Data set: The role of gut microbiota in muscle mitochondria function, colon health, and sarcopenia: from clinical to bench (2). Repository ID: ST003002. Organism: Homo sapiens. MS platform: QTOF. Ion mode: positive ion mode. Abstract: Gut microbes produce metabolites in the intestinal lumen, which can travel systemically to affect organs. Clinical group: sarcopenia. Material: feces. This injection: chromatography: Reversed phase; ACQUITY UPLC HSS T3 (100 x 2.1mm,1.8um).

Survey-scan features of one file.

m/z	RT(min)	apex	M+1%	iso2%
200.175	0.91	4.6e2	-	-
285.192	0.91	4.3e2	-	-
371.940	0.91	2.5e2	-	-
81.991	0.92	9.0e2	-	-
185.165	0.92	7.7e2	-	-
130.512	0.92	3.9e2	-	-
287.244	0.92	1.1e3	-	-
137.071	0.92	1.0e3	-	-
241.999	0.93	1.1e3	-	-
104.993	0.93	4.4e2	-	-
196.956	0.93	3.6e2	-	-
243.997	0.93	3.1e2	-	-
213.122	0.94	2.0e3	-	-
74.071	0.94	1.2e3	-	-
351.976	0.94	1.0e3	-	-
152.070	0.94	7.6e2	-	-
230.959	0.94	4.7e2	-	-
236.176	0.94	3.4e2	-	-
292.994	0.94	3.0e2	-	-
132.138	0.95	1.0e3	-	-
161.129	0.95	7.1e2	-	-
102.091	0.95	5.8e2	-	-
243.134	0.95	5.2e2	-	-
150.058	0.95	3.2e2	-	-
169.097	0.96	8.9e2	-	-
187.107	0.96	5.6e2	-	-
62.991	0.96	3.4e2	-	-
306.030	0.96	3.2e2	-	-
183.112	0.97	1.5e3	-	-
131.117	0.97	1.3e3	-	-
194.961	0.97	8.9e2	-	-
51.477	0.97	8.1e2	-	-
199.181	0.97	6.9e2	-	-
176.165	0.97	5.8e2	-	-
91.481	0.97	5.3e2	-	-
137.504	0.97	5.1e2	-	-
195.160	0.97	1.9e3	-	-
130.087	0.97	1.2e3	-	-
124.039	0.97	9.4e2	-	-
203.175	0.97	8.8e2	-	-
140.071	0.97	8.4e2	-	-
257.150	0.97	7.1e2	-	-
246.180	0.97	5.1e2	-	-
104.071	0.97	5.0e2	-	-
162.148	0.97	4.6e2	-	-
78.014	0.97	4.1e2	-	-
335.990	0.97	4.1e2	-	-
367.953	0.97	3.9e2	-	-
308.974	0.97	3.4e2	-	-
101.060	0.98	1.9e3	-	-
201.159	0.98	1.7e3	-	-
61.011	0.98	1.2e3	-	-
140.082	0.98	9.6e2	-	-
98.497	0.98	7.0e2	-	-
148.060	0.98	6.1e2	-	-
141.065	0.98	6.0e2	-	-
239.140	0.98	5.6e2	-	-
130.050	0.98	5.6e2	-	-
307.044	0.98	3.2e2	-	-
102.055	0.98	2.9e2	-	-
272.975	0.98	2.8e2	-	-
153.102	0.99	1.9e3	-	-
144.988	0.99	1.5e3	-	-
81.045	0.99	1.3e3	-	-
98.993	0.99	1.2e3	-	-
135.092	0.99	1.2e3	-	-
209.964	0.99	9.7e2	-	-
65.994	0.99	7.8e2	-	-
270.975	0.99	7.7e2	-	-
171.113	0.99	5.9e2	-	-
125.071	0.99	5.5e2	-	-
137.046	0.99	5.2e2	-	-
105.982	1.00	1.6e3	-	-
329.988	1.00	1.2e3	-	-
197.128	1.00	9.6e2	-	-
123.055	1.00	8.0e2	-	-
150.951	1.00	6.5e2	-	-
165.103	1.00	4.6e2	-	-
138.092	1.00	3.6e2	-	-
287.977	1.00	3.5e2	-	-
255.964	1.00	3.5e2	-	-
409.964	1.00	3.0e2	-	-
98.470	1.01	5.3e2	-	-
249.979	1.01	4.9e2	-	-
141.102	1.01	3.5e2	-	-
72.938	1.01	3.1e2	-	-
117.055	1.02	1.4e3	-	-
176.129	1.02	6.8e2	-	-
157.097	1.02	5.6e2	-	-
85.029	1.02	5.6e2	-	-
134.920	1.02	3.3e2	-	-
106.980	1.02	3.0e2	-	-
69.070	1.02	1.0e3	-	-
182.129	1.02	4.4e2	-	-
62.018	1.02	4.3e2	-	-
114.092	1.03	1.8e3	-	-
171.149	1.03	5.0e2	-	-
128.107	1.04	1.2e3	-	-
167.118	1.05	1.3e3	-	-
128.082	1.05	8.0e2	-	-
138.000	1.05	6.2e2	-	-
99.092	1.06	9.2e2	-	-
163.061	1.06	8.8e2	-	-
158.117	1.06	4.1e2	-	-
335.991	1.07	2.9e2	-	-
187.144	1.07	1.1e3	-	-
93.045	1.07	4.6e2	-	-
127.123	1.07	4.6e2	-	-
269.158	1.07	3.2e2	-	-
187.180	1.08	1.4e3	-	-
145.098	1.08	6.0e2	-	-
207.160	1.08	4.9e2	-	-
173.139	1.09	8.0e2	-	-
143.118	1.09	3.5e2	-	-
100.076	1.10	1.2e3	-	-
185.129	1.10	6.1e2	-	-
172.108	1.10	4.9e2	-	-
146.118	1.11	1.7e3	-	-
179.964	1.11	1.0e3	-	-
242.000	1.11	9.2e2	-	-
173.165	1.11	5.6e2	-	-
207.112	1.11	5.2e2	-	-
157.133	1.11	4.8e2	-	-
166.086	1.11	4.8e2	-	-
200.175	1.12	1.9e3	-	-
104.053	1.12	1.8e3	-	-
245.150	1.12	1.7e3	-	-
154.087	1.12	8.1e2	-	-
56.050	1.12	7.5e2	-	-
160.108	1.12	6.0e2	-	-
96.044	1.12	6.0e2	-	-
253.154	1.12	5.4e2	-	-
181.072	1.12	5.2e2	-	-
125.107	1.12	4.2e2	-	-
109.076	1.12	4.2e2	-	-
271.165	1.12	3.9e2	-	-
181.133	1.12	3.5e2	-	-
254.089	1.12	1.8e3	-	-
112.050	1.12	1.7e3	-	-
226.108	1.12	1.6e3	-	-
188.128	1.12	1.5e3	-	-
168.065	1.12	1.5e3	-	-
244.128	1.12	1.5e3	-	-
123.044	1.12	1.4e3	-	-
215.139	1.12	1.4e3	-	-
195.113	1.12	1.4e3	-	-
241.155	1.12	1.1e3	-	-
239.140	1.12	1.1e3	-	-
203.139	1.12	1.1e3	-	-
212.092	1.12	1.1e3	-	-
219.134	1.12	9.9e2	-	-
80.050	1.12	9.1e2	-	-
170.081	1.12	9.0e2	-	-
95.061	1.12	8.8e2	-	-
217.119	1.12	8.7e2	-	-
102.055	1.12	8.7e2	-	-
189.124	1.12	8.4e2	-	-
243.134	1.12	8.4e2	-	-
269.152	1.12	8.2e2	-	-
91.055	1.12	7.9e2	-	-
231.144	1.12	7.6e2	-	-
210.113	1.12	7.5e2	-	-
171.113	1.12	7.5e2	-	-
290.134	1.12	7.4e2	-	-
175.108	1.12	7.4e2	-	-
332.181	1.12	6.8e2	-	-
78.035	1.12	6.0e2	-	-
229.118	1.12	6.0e2	-	-
224.128	1.12	5.8e2	-	-
157.097	1.12	5.7e2	-	-
299.160	1.12	5.4e2	-	-
276.154	1.12	5.4e2	-	-
225.124	1.12	5.3e2	-	-
112.087	1.12	5.2e2	-	-
181.099	1.12	5.1e2	-	-
211.110	1.12	5.1e2	-	-
211.144	1.12	5.0e2	-	-
127.087	1.12	4.7e2	-	-
439.120	1.12	4.4e2	-	-
272.114	1.12	4.4e2	-	-
190.108	1.12	4.3e2	-	-
94.040	1.12	4.3e2	-	-
201.123	1.12	4.3e2	-	-
273.145	1.12	4.1e2	-	-
184.096	1.12	3.8e2	-	-
341.173	1.12	3.5e2	-	-
315.191	1.12	3.4e2	-	-
199.083	1.12	3.4e2	-	-
128.071	1.12	3.3e2	-	-
172.133	1.13	1.4e3	-	-
186.077	1.13	1.2e3	-	-
86.060	1.13	9.4e2	-	-
256.120	1.13	8.8e2	-	-
247.129	1.13	8.7e2	-	-
119.050	1.13	8.2e2	-	-
159.028	1.13	7.9e2	-	-
126.066	1.13	7.6e2	-	-
180.102	1.13	6.7e2	-	-
190.071	1.13	5.7e2	-	-
199.108	1.13	5.6e2	-	-
